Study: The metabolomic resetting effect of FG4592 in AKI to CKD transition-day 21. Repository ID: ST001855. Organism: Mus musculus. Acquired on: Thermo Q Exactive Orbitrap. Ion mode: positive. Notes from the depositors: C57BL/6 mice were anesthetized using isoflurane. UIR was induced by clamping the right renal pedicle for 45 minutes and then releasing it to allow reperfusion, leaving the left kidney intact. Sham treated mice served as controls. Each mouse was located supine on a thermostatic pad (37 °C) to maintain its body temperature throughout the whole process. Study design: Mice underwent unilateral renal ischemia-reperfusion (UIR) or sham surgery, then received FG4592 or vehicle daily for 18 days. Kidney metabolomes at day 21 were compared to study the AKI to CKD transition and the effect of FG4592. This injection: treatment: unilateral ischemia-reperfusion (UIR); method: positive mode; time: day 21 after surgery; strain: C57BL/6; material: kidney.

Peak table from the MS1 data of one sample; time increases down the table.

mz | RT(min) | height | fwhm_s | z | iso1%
533.3 | 12.85 | 2.1e5 | 21 | - | -
139.0 | 12.85 | 2.0e5 | 19 | - | -
757.6 | 12.88 | 2.7e6 | 28 | - | -
330.3 | 12.88 | 1.3e6 | 10 | - | -
199.2 | 12.88 | 9.4e5 | 9 | - | -
151.1 | 12.88 | 6.6e5 | 53 | - | -
478.2 | 12.88 | 5.5e5 | 10 | - | -
136.1 | 12.88 | 2.6e5 | 81 | - | -
140.1 | 12.88 | 2.2e5 | 13 | - | -
116.1 | 12.88 | 2.2e5 | 15 | - | -
117.1 | 12.88 | 2.1e5 | 9 | - | -
118.1 | 12.90 | 2.7e6 | 21 | - | -
348.3 | 12.90 | 2.3e6 | 4 | - | -
132.1 | 12.90 | 2.2e6 | 6 | - | -
286.3 | 12.90 | 2.0e6 | 7 | 1 | 12
526.3 | 12.90 | 1.6e6 | 15 | 1 | 54
524.4 | 12.90 | 1.4e6 | 21 | - | -
255.2 | 12.90 | 9.7e5 | 6 | - | -
90.5 | 12.90 | 8.7e5 | 9 | - | -
127.1 | 12.90 | 5.0e5 | 12 | - | -
174.1 | 12.90 | 3.0e5 | 45 | - | -
224.1 | 12.90 | 2.8e5 | 25 | - | -
100.5 | 12.90 | 2.4e5 | 44 | - | -
297.6 | 12.90 | 2.1e5 | 13 | - | -
591.3 | 12.90 | 2.1e5 | 12 | - | -
434.4 | 12.92 | 2.7e6 | 4 | - | -
120.1 | 12.92 | 9.2e5 | 10 | - | -
132.0 | 12.92 | 6.3e5 | 12 | - | -
109.1 | 12.92 | 1.9e5 | 7 | - | -
142.1 | 12.92 | 1.7e5 | 9 | - | -
225.2 | 12.95 | 2.2e6 | 6 | - | -
114.1 | 12.95 | 1.1e6 | 6 | - | -
262.2 | 12.95 | 8.2e5 | 7 | 1 | 17
244.3 | 12.95 | 4.0e5 | 29 | - | -
125.5 | 12.95 | 4.0e5 | 33 | - | -
468.3 | 12.95 | 4.0e5 | 16 | 1 | 36
179.1 | 12.95 | 3.0e5 | 58 | - | -
572.4 | 12.95 | 3.0e5 | 12 | 1 | 49
237.2 | 12.95 | 2.9e5 | 9 | - | -
787.7 | 12.95 | 2.5e5 | 22 | - | -
